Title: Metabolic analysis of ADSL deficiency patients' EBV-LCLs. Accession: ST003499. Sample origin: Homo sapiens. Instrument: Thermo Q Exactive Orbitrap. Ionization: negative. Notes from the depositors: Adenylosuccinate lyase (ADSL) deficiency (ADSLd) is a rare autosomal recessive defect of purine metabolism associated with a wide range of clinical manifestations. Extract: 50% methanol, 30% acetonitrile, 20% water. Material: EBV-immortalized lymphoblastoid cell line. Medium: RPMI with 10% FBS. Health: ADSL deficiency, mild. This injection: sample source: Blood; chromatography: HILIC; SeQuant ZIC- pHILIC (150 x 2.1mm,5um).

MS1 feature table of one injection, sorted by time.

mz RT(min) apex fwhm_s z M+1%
162.960 11.50 5.0e5 38 - -
188.939 11.50 2.1e5 24 - -
294.904 11.50 1.6e5 20 - -
334.897 11.50 1.5e5 16 - -
262.908 11.50 1.1e5 16 - -
400.869 11.50 1.1e5 15 - -
268.925 11.50 9.0e4 16 - -
310.903 11.50 7.8e4 19 - -
234.922 11.50 7.5e4 20 - -
155.947 11.50 7.1e4 25 - -
290.988 11.50 6.2e4 52 - -
224.916 11.50 5.6e4 16 - -
283.079 11.50 5.6e4 25 - -
266.741 11.50 5.0e4 18 - -
129.019 11.53 5.6e5 8 - -
228.932 11.53 4.3e5 23 - -
193.035 11.53 3.5e5 20 - -
103.004 11.53 2.5e5 13 - -
487.101 11.53 1.7e5 9 - -
222.915 11.53 1.6e5 25 - -
122.968 11.53 1.5e5 47 - -
313.931 11.53 1.2e5 18 - -
159.103 11.53 5.3e4 23 - -
194.940 11.53 5.2e4 11 - -
116.929 11.55 7.0e5 18 - -
206.047 11.55 7.2e4 43 - -
259.082 11.55 5.2e4 51 - -
137.001 11.55 5.1e4 8 - -
323.029 11.57 6.6e5 11 1 12
558.065 11.57 1.6e5 13 - -
94.984 11.57 7.7e4 40 - -
203.068 11.57 6.4e4 19 - -
123.902 11.59 6.9e5 37 - -
259.023 11.59 1.4e5 10 - -
199.098 11.59 8.0e4 48 - -
134.865 11.59 6.1e4 18 - -
171.031 11.59 5.9e4 28 - -
258.039 11.59 5.7e4 8 - -
134.047 11.61 5.8e5 25 1 8
429.059 11.61 2.0e5 10 - -
171.041 11.61 8.0e4 13 - -
346.995 11.61 6.0e4 15 - -
229.012 11.61 5.9e4 8 - -
214.072 11.61 5.7e4 54 - -
139.976 11.61 5.5e4 33 - -
140.966 11.61 5.1e4 20 - -
193.087 11.61 4.8e4 23 - -
125.900 11.63 2.5e5 14 - -
94.993 11.63 1.2e5 6 - -
219.167 11.63 9.3e4 47 - -
269.088 11.63 6.1e4 9 - -
219.088 11.63 5.8e4 29 - -
269.213 11.63 5.7e4 49 - -
325.126 11.63 5.1e4 8 - -
169.051 11.63 4.9e4 59 - -
179.078 11.63 4.9e4 10 - -
263.039 11.65 2.4e5 13 - -
168.991 11.65 2.2e5 11 - -
221.012 11.65 1.6e5 14 - -
235.014 11.65 1.1e5 11 - -
278.982 11.65 1.0e5 13 - -
257.034 11.65 8.0e4 11 - -
100.004 11.65 7.8e4 42 - -
220.083 11.65 7.1e4 39 - -
244.119 11.65 5.1e4 19 - -
258.982 11.67 5.4e5 15 - -
260.980 11.67 4.9e5 16 1 5
349.162 11.67 3.8e5 11 1 15
417.189 11.67 3.8e5 10 1 20
201.038 11.67 3.6e5 11 - -
225.062 11.67 2.8e5 13 - -
241.031 11.67 2.1e5 13 - -
125.025 11.67 1.9e5 14 - -
239.023 11.67 1.3e5 15 - -
177.041 11.67 1.2e5 53 - -
313.045 11.67 1.2e5 9 - -
392.566 11.67 1.2e5 6 - -
159.030 11.67 1.1e5 16 - -
239.077 11.67 9.2e4 14 - -
639.049 11.67 8.4e4 8 2 91
307.003 11.67 8.1e4 9 - -
285.021 11.67 7.8e4 11 - -
628.559 11.67 6.9e4 6 - -
186.077 11.67 6.2e4 16 - -
247.082 11.67 5.4e4 20 - -
190.072 11.67 5.3e4 19 - -
242.052 11.69 6.8e5 14 1 8
650.040 11.69 3.2e5 10 1 22
136.991 11.69 2.1e5 9 - -
222.062 11.69 1.7e5 14 - -
99.009 11.69 1.6e5 27 - -
672.022 11.69 1.5e5 10 - -
141.019 11.69 1.3e5 18 - -
245.028 11.69 1.0e5 10 - -
94.993 11.69 1.0e5 9 - -
644.023 11.69 7.6e4 10 - -
317.001 11.69 7.4e4 11 - -
264.161 11.69 6.9e4 34 - -
255.088 11.69 6.5e4 19 - -
756.004 11.69 6.5e4 9 - -
269.103 11.69 6.4e4 47 - -
257.103 11.69 6.2e4 20 - -
223.046 11.69 6.0e4 15 - -
211.098 11.69 5.1e4 43 - -
108.046 11.69 4.9e4 27 - -
210.029 11.71 4.8e5 10 - -
188.093 11.71 1.7e5 20 - -
219.049 11.71 1.2e5 13 - -
179.082 11.71 7.5e4 15 - -
102.020 11.71 6.4e4 51 - -
253.145 11.71 5.7e4 24 - -
712.040 11.71 5.6e4 9 - -
225.077 11.71 5.1e4 39 - -
160.025 11.74 9.4e4 10 - -
243.088 11.74 9.1e4 48 - -
232.010 11.74 7.8e4 11 - -
411.090 11.74 6.3e4 10 - -
231.088 11.74 6.2e4 27 - -
209.082 11.74 5.0e4 20 - -
134.865 11.74 4.9e4 13 - -
273.039 11.76 1.1e5 8 - -
207.051 11.76 7.5e4 44 - -
196.867 11.76 6.8e4 19 - -
219.187 11.78 1.0e5 51 - -
613.141 11.80 3.5e5 10 1 21
156.943 11.80 3.0e5 43 - -
206.950 11.80 1.1e5 38 - -
233.924 11.80 1.0e5 14 - -
118.918 11.80 9.9e4 18 - -
80.012 11.82 4.1e5 292 - -
76.970 11.82 3.8e5 9 - -
80.917 11.82 3.0e5 42 - -
202.072 11.82 1.3e5 20 - -
262.908 11.82 1.2e5 10 - -
400.868 11.82 9.0e4 9 - -
123.009 11.82 5.3e4 53 - -
198.023 11.82 5.2e4 49 - -
78.919 11.84 3.2e5 42 - -
184.968 11.84 2.8e5 44 - -
166.957 11.84 1.5e5 51 - -
117.929 11.84 9.5e4 34 - -
74.994 11.84 8.8e4 48 - -
192.911 11.84 8.6e4 13 - -
125.900 11.86 2.3e5 16 - -
134.961 11.86 1.1e5 68 - -
328.880 11.86 9.0e4 10 - -
394.852 11.86 5.6e4 5 - -
195.906 11.88 2.7e5 15 - -
78.959 11.88 1.8e5 8 - -
146.966 11.88 1.2e5 10 - -
267.958 11.88 1.1e5 5 - -
369.022 11.88 1.0e5 6 - -
196.903 11.88 7.4e4 10 - -
140.986 11.88 7.1e4 46 - -
171.031 11.88 5.2e4 8 - -
272.884 11.90 2.6e5 11 - -
252.884 11.90 2.0e5 11 - -
254.882 11.90 1.9e5 11 - -
140.919 11.90 1.6e5 13 - -
161.994 11.90 1.1e5 8 - -
201.986 11.90 8.7e4 5 - -
140.035 11.90 6.8e4 54 - -
273.884 11.90 5.2e4 13 - -
223.994 11.90 5.0e4 6 - -
103.999 11.92 7.0e5 21 - -
172.025 11.92 1.9e5 8 - -
224.916 11.92 1.5e5 5 - -
217.989 11.92 8.2e4 5 - -
181.014 11.92 7.5e4 15 - -
180.004 11.92 5.8e4 5 - -
224.763 11.92 5.4e4 14 - -
158.944 11.95 2.8e5 9 - -
182.997 11.95 2.4e5 5 - -
198.992 11.95 1.9e5 5 - -
259.971 11.95 1.4e5 5 - -
357.948 11.95 9.5e4 5 - -
192.920 11.95 8.6e4 8 - -
111.009 11.95 8.5e4 39 - -
175.025 11.95 8.2e4 6 - -
125.061 11.95 5.7e4 61 - -
268.740 11.95 4.8e4 15 - -
197.895 11.97 5.9e5 6 - -
194.901 11.97 3.2e5 4 - -
252.925 11.97 2.8e5 9 - -
178.884 11.97 2.7e5 5 - -
199.007 11.97 1.9e5 8 - -
445.017 11.97 1.6e5 8 - -
238.911 11.97 1.6e5 10 - -
216.981 11.97 1.2e5 6 - -
168.981 11.97 9.0e4 8 - -
220.900 11.97 8.3e4 8 - -
326.989 11.97 7.0e4 6 - -
139.007 11.97 5.4e4 8 - -
335.102 11.99 8.5e4 6 - -
167.852 12.01 3.0e5 116 - -
234.914 12.01 2.5e5 10 - -
404.054 12.01 1.7e5 8 - -
454.572 12.01 1.6e5 6 - -
336.877 12.03 1.3e5 35 - -
335.967 12.03 1.3e5 6 - -
96.958 12.05 4.6e5 8 - -
356.862 12.05 2.8e5 48 - -
133.008 12.05 2.3e5 9 - -
346.056 12.05 2.2e5 28 - -
229.012 12.05 2.1e5 11 - -
194.915 12.05 2.0e5 6 - -
96.962 12.07 5.7e5 6 - -
96.943 12.07 3.3e5 6 - -
532.842 12.07 2.9e5 11 - -
145.051 12.07 2.5e5 9 - -
392.905 12.07 2.5e5 6 - -
436.828 12.07 2.3e5 9 - -
322.045 12.07 2.2e5 11 - -
211.134 12.07 1.9e5 5 - -
164.957 12.07 5.6e4 10 - -
71.014 12.09 3.0e5 10 - -
185.902 12.09 1.6e5 16 - -
194.962 12.11 3.8e5 21 - -
194.929 12.11 1.9e5 13 - -
296.895 12.11 1.8e5 9 - -
194.970 12.11 1.5e5 6 - -
412.869 12.11 1.2e5 32 - -
314.894 12.11 1.0e5 18 - -
72.993 12.11 6.7e4 20 - -
232.894 12.14 4.5e5 40 - -
316.869 12.14 2.4e5 11 - -
78.953 12.14 9.5e4 16 - -
120.067 12.14 8.8e4 9 - -
73.030 12.16 4.9e5 64 - -
133.020 12.16 4.8e5 9 - -
621.976 12.16 3.2e5 14 - -
96.954 12.16 2.6e5 10 - -
652.757 12.16 2.4e5 24 - -
91.987 12.16 8.7e4 29 - -
259.022 12.18 3.9e5 10 - -
96.986 12.18 3.6e5 13 - -
125.900 12.18 2.1e5 5 - -
572.790 12.18 1.9e5 11 - -
216.916 12.18 1.8e5 11 - -
133.030 12.18 1.6e5 11 - -
202.072 12.18 1.5e5 13 - -
87.009 12.20 4.8e5 96 - -
194.975 12.20 4.5e5 23 - -
96.982 12.20 3.0e5 9 - -
176.951 12.20 2.7e5 8 - -
116.035 12.20 2.2e5 21 - -
357.000 12.20 2.0e5 10 - -
218.933 12.20 1.1e5 25 - -
97.974 12.22 5.1e5 37 - -
782.810 12.22 1.5e5 15 - -
175.947 12.24 5.4e5 47 - -
255.913 12.24 5.1e5 40 - -
632.783 12.24 2.4e5 18 - -
156.936 12.24 2.2e5 11 - -
406.035 12.24 2.2e5 6 - -
316.910 12.24 1.8e5 15 - -
624.803 12.24 1.8e5 9 - -
176.959 12.24 1.6e5 13 - -
185.118 12.24 7.5e4 8 - -
176.944 12.26 6.1e5 39 - -
152.986 12.26 5.6e5 9 - -
176.943 12.26 4.4e5 28 - -
293.928 12.26 2.6e5 20 - -
132.946 12.26 2.6e5 19 - -
526.825 12.26 2.1e5 13 - -
125.900 12.26 1.6e5 16 - -
608.837 12.28 4.6e5 45 - -
352.891 12.28 4.2e5 34 - -
330.871 12.28 3.1e5 33 - -
272.924 12.28 2.8e5 27 - -
474.813 12.28 2.7e5 19 - -
194.929 12.28 2.5e5 9 - -
96.997 12.28 2.5e5 10 - -
428.848 12.28 2.1e5 18 - -
176.961 12.28 1.8e5 14 - -
97.048 12.28 1.8e5 14 - -
99.056 12.28 1.2e5 8 - -
137.024 12.28 7.1e4 6 - -
504.012 12.28 6.0e4 10 - -
586.855 12.30 7.0e5 29 - -
194.920 12.30 5.7e5 9 - -
194.971 12.30 4.5e5 8 - -
146.046 12.30 4.4e5 11 - -
96.943 12.30 3.8e5 19 - -
256.910 12.30 3.0e5 43 - -
706.814 12.30 2.8e5 15 - -
176.912 12.30 2.6e5 5 - -
157.051 12.30 2.1e5 11 - -
86.025 12.30 2.0e5 15 - -
234.158 12.30 1.8e5 13 - -
78.952 12.30 8.6e4 23 - -
93.018 12.30 6.2e4 18 - -
73.233 12.30 6.1e4 20 - -
195.950 12.33 4.4e5 37 - -
684.832 12.33 2.6e5 15 - -
232.903 12.33 1.6e5 8 - -
134.943 12.33 7.6e4 33 - -
115.040 12.35 6.2e5 253 - -
176.928 12.35 3.6e5 29 - -
189.052 12.35 2.1e5 8 - -
155.071 12.35 1.4e5 16 - -
173.057 12.35 6.5e4 13 - -
432.857 12.37 4.6e5 33 - -
80.965 12.37 4.6e5 62 - -
534.805 12.37 4.4e5 39 - -
256.918 12.37 2.2e5 19 - -
85.004 12.37 1.6e5 10 - -
146.025 12.37 1.5e5 11 - -
140.072 12.37 5.0e4 8 - -
266.968 12.39 6.5e5 9 - -
394.847 12.39 5.4e5 49 - -
241.012 12.39 2.1e5 10 - -
97.048 12.39 1.9e5 27 - -
535.038 12.39 1.8e5 11 - -
96.990 12.39 1.5e5 8 - -
199.134 12.39 1.2e5 24 - -
514.825 12.39 8.0e4 38 - -
96.976 12.41 4.3e5 6 - -
135.045 12.41 2.6e5 343 - -
176.922 12.41 1.4e5 18 - -
164.957 12.41 1.1e5 33 - -
166.051 12.41 7.9e4 40 - -
298.047 12.41 6.9e4 19 - -
294.906 12.41 6.6e4 6 - -
169.850 12.43 4.1e5 480 - -
96.996 12.43 3.8e5 20 - -
454.839 12.43 2.6e5 20 - -
176.951 12.43 1.9e5 13 - -
187.098 12.43 1.5e5 5 - -
194.870 12.43 1.4e5 23 - -
195.021 12.43 1.4e5 38 - -
180.952 12.45 6.5e5 66 - -
136.950 12.45 1.9e5 11 - -
96.892 12.45 1.4e5 20 - -
80.963 12.45 1.4e5 19 - -
338.989 12.45 1.3e5 8 - -
194.957 12.47 7.1e5 15 - -
78.956 12.47 1.7e5 8 - -
110.025 12.47 1.4e5 333 - -
172.143 12.47 1.3e5 6 - -
211.134 12.47 1.3e5 24 - -
289.033 12.49 6.0e5 11 - -
282.020 12.49 5.4e5 10 2 17
146.046 12.49 5.1e5 21 - -
213.186 12.49 1.1e5 10 - -
387.011 12.51 2.6e5 9 - -
161.046 12.51 2.3e5 24 - -
685.007 12.51 1.7e5 8 - -
221.118 12.51 1.5e5 326 - -
125.900 12.51 1.4e5 16 - -
176.912 12.51 1.3e5 6 - -
145.062 12.51 1.1e5 15 - -
127.897 12.51 1.1e5 9 - -
194.971 12.51 1.0e5 13 - -
132.030 12.54 2.4e5 13 - -
663.026 12.54 1.7e5 8 - -
316.910 12.54 1.2e5 13 - -
94.030 12.54 1.2e5 25 - -
107.934 12.56 2.3e5 5 - -
804.792 12.56 1.3e5 13 - -
176.951 12.58 2.0e5 11 - -
194.964 12.58 1.4e5 14 - -
88.004 12.58 1.3e5 18 - -
176.960 12.58 1.2e5 9 - -
223.029 12.58 1.1e5 13 - -
176.923 12.58 7.3e4 13 - -
250.904 12.58 6.1e4 13 - -
175.036 12.60 3.3e5 10 - -
252.925 12.60 3.0e5 42 - -
289.116 12.60 2.3e5 9 - -
232.903 12.60 1.3e5 5 - -
221.150 12.60 1.1e5 14 - -
185.118 12.60 1.0e5 9 - -
296.870 12.60 1.0e5 13 - -
276.895 12.62 2.0e5 13 - -
185.082 12.62 1.7e5 135 - -
325.875 12.62 9.7e4 15 - -
315.880 12.62 8.8e4 16 - -
129.056 12.64 5.3e5 90 - -
234.914 12.64 2.5e5 37 - -
307.080 12.64 1.3e5 5 - -
826.773 12.64 1.2e5 9 - -
454.814 12.64 1.1e5 5 - -
335.102 12.64 9.6e4 16 - -
97.029 12.64 8.8e4 23 - -
142.051 12.66 4.3e5 178 - -
362.051 12.66 3.9e5 13 - -
194.956 12.66 3.7e5 19 - -
98.967 12.66 3.4e5 8 - -
159.066 12.66 1.9e5 176 - -
86.025 12.66 1.7e5 95 - -
173.082 12.66 1.5e5 167 - -
202.072 12.66 8.1e4 20 - -
336.888 12.68 2.7e5 109 - -
654.764 12.68 1.0e5 16 - -
272.000 12.68 8.8e4 5 - -
140.035 12.68 7.9e4 25 - -
237.902 12.68 6.4e4 14 - -
319.044 12.70 1.9e5 15 - -
234.158 12.70 1.7e5 202 - -
